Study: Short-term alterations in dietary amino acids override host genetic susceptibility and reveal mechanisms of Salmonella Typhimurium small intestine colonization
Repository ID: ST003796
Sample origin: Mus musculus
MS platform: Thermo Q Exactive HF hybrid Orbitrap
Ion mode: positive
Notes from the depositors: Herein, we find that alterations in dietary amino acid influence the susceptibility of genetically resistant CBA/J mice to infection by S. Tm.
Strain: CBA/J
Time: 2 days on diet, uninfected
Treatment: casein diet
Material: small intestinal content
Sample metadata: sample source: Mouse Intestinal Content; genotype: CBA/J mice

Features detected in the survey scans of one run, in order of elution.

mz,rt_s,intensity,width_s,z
74.0964,2,3.6e6,2,-
74.0964,2,3.7e6,2,-
74.0964,3,3.4e6,1,-
74.0964,5,3.7e6,3,-
74.0964,5,3.7e6,1,-
74.0964,7,3.6e6,1,-
74.0964,7,3.5e6,1,-
74.0963,8,3.7e6,1,-
74.0964,9,3.6e6,1,-
74.0963,10,3.6e6,2,-
102.1278,11,6.2e5,2,-
107.9668,12,4.5e5,10,-
74.0964,14,3.6e6,2,-
74.0964,15,3.5e6,1,-
74.0964,15,3.7e6,5,-
107.9668,18,4.4e5,1,-
74.0964,19,3.6e6,2,-
107.9668,19,4.4e5,2,-
74.0964,19,3.4e6,1,-
74.0964,20,3.6e6,4,-
107.9668,21,4.4e5,2,-
102.1278,22,6.2e5,14,-
74.0964,23,3.5e6,1,-
92.0372,24,6.8e5,6,-
74.0964,24,3.6e6,4,-
107.9668,24,4.6e5,2,-
74.0964,26,3.6e6,2,-
107.9668,27,4.4e5,4,-
74.0964,28,3.6e6,1,-
92.0372,28,6.6e5,2,-
74.0964,29,3.6e6,3,-
92.0372,30,6.9e5,2,-
107.9668,30,4.5e5,3,-
107.9668,34,4.5e5,2,-
74.0964,34,3.6e6,4,-
107.9668,35,4.5e5,1,-
74.0964,38,3.7e6,1,-
107.9668,38,4.6e5,4,-
74.0964,40,3.5e6,1,-
92.0372,41,7.2e5,11,-
74.0964,43,3.6e6,5,-
74.0964,43,3.5e6,1,-
107.9668,44,4.5e5,5,-
74.0964,45,3.6e6,3,-
74.0964,47,3.5e6,1,-
74.0964,48,3.4e6,1,-
107.9668,49,4.4e5,2,-
107.9668,50,4.3e5,2,-
74.0964,50,3.6e6,5,-
92.0372,50,6.3e5,2,-
107.9668,52,4.7e5,4,-
74.0964,53,3.5e6,3,-
92.0372,54,7.1e5,4,-
74.0964,56,3.5e6,1,-
74.0964,57,3.5e6,2,-
74.0964,59,3.5e6,2,-
74.0964,60,3.4e6,3,-
107.9668,60,4.5e5,6,-
74.0964,60,3.5e6,1,-
74.0964,62,3.6e6,2,-
102.1278,63,6.0e5,14,-
74.0964,64,3.5e6,1,-
92.0372,65,6.6e5,5,-
74.0964,65,3.5e6,3,-
107.9668,67,4.6e5,3,-
74.0964,67,3.3e6,1,-
74.0964,68,3.5e6,1,-
74.0964,69,3.3e6,2,-
74.0964,70,3.4e6,24,-
448.2903,73,9.0e5,4,1
102.1278,73,6.2e5,23,-
406.2434,74,1.2e6,7,1
480.2802,74,5.5e5,8,1
425.2144,74,4.8e5,3,1
390.2484,74,6.0e5,7,1
654.3318,74,4.3e5,4,1
403.2326,75,2.6e6,4,1
452.2488,75,2.1e6,5,1
548.3065,75,5.1e5,6,1
529.2081,75,4.3e5,4,-
554.1759,75,6.4e5,4,1
346.2223,76,1.1e6,7,-
248.1492,76,7.3e5,5,-
462.2695,76,6.0e5,9,-
464.2853,76,4.7e5,9,-
316.1754,76,4.4e5,7,-
304.1754,76,1.4e6,5,1
492.2802,76,1.1e6,7,1
350.2172,76,9.5e5,6,-
508.2753,76,8.6e5,7,-
476.2853,76,7.6e5,7,1
478.2646,76,6.6e5,8,-
302.1961,76,5.8e5,8,-
550.3222,76,5.7e5,6,1
490.2645,76,5.5e5,6,-
536.3064,76,4.2e5,7,-
448.2540,76,1.4e6,7,-
418.2433,76,9.3e5,6,-
420.2226,76,6.9e5,9,1
636.3588,76,6.8e5,5,1
352.3209,76,6.3e5,4,-
679.2608,76,5.8e5,5,-
606.3483,76,4.2e5,6,-
364.1964,77,1.5e6,6,-
330.2637,77,1.3e6,5,-
288.1805,77,8.2e5,5,-
450.2332,77,6.6e5,7,1
406.2069,77,5.5e5,8,-
360.2378,77,4.6e5,8,-
311.2215,77,4.1e5,6,-
322.1859,77,3.7e6,5,1
289.2736,77,3.7e6,4,1
113.0596,77,1.5e6,6,-
434.2383,77,1.4e6,7,-
396.2227,77,8.4e5,5,-
466.2646,77,7.1e5,8,-
566.3172,77,6.0e5,7,-
289.1644,77,4.7e5,5,-
335.2191,77,4.5e5,4,-
99.0442,77,1.4e6,8,-
420.2590,77,1.3e6,7,-
432.2379,77,1.1e6,4,1
464.2490,77,8.8e5,7,1
332.2793,77,8.0e5,4,-
101.0598,77,7.8e5,12,-
404.2278,77,7.7e5,8,1
271.1539,77,6.8e5,9,-
510.2909,77,6.2e5,7,-
158.1540,77,5.1e5,4,-
520.2753,77,4.6e5,7,-
404.2641,77,4.5e5,8,-
408.2227,77,2.0e6,6,1
295.2267,77,2.0e6,7,-
111.0804,77,1.8e6,6,-
333.2997,77,1.3e6,4,-
367.2842,77,1.0e6,5,1
390.2120,77,1.0e6,7,-
198.1853,77,9.9e5,4,-
297.2424,77,9.2e5,6,1
137.0962,77,9.2e5,10,-
494.2958,77,8.7e5,6,1
121.1011,77,7.5e5,12,-
374.2172,77,6.8e5,7,-
209.1537,77,5.5e5,6,-
620.3639,77,5.1e5,5,1
336.3106,77,5.1e5,4,-
311.1852,77,4.9e5,7,-
283.1540,77,4.3e5,13,-
336.3259,77,4.2e5,6,-
438.3787,77,4.1e5,4,-
97.0650,78,2.6e6,11,1
306.1910,78,1.8e6,5,1
360.2015,78,7.1e5,7,1
454.2645,78,6.8e5,6,1
522.2909,78,6.5e5,7,1
195.1381,78,6.3e5,10,-
293.2110,78,5.4e5,8,-
315.2529,78,4.9e5,4,-
329.1957,78,4.4e5,6,-
404.2067,78,3.2e6,4,1
380.2277,78,2.7e6,6,1
315.1338,78,2.6e6,4,1
392.2277,78,2.5e6,7,1
387.1800,78,2.1e6,5,1
348.2016,78,1.4e6,6,1
376.1965,78,1.1e6,7,-
647.2346,78,8.9e5,5,1
564.3014,78,7.8e5,6,1
432.2591,78,7.8e5,7,1
354.3365,78,6.7e5,4,1
295.1904,78,5.2e5,6,-
139.0754,78,6.0e5,13,-
478.3010,78,5.9e5,6,-
408.2590,78,5.4e5,8,-
290.1961,78,5.3e5,5,-
332.1702,78,5.1e5,6,-
107.0855,78,4.6e5,7,-
118.0650,78,4.4e5,9,-
436.2540,79,2.3e6,9,1
422.2382,79,7.8e5,8,-
506.2960,79,6.9e5,7,-
109.1011,79,6.2e5,12,-
157.0860,79,5.6e5,9,-
599.2864,79,5.2e5,4,-
615.2448,79,5.0e5,4,1
228.1959,79,3.3e6,6,1
313.2372,79,7.4e5,5,1
255.1590,79,7.0e5,7,-
179.1067,79,6.8e5,10,-
171.1016,79,6.3e5,7,-
438.2696,79,5.1e5,7,-
415.1759,79,4.9e5,4,-
255.2318,79,4.8e5,5,-
105.0699,79,4.6e5,5,-
578.3171,79,4.4e5,7,-
273.1695,79,4.3e5,5,-
277.2162,79,1.2e6,6,1
153.0911,79,7.2e5,9,-
141.0910,79,6.8e5,12,-
628.1946,79,5.0e5,5,-
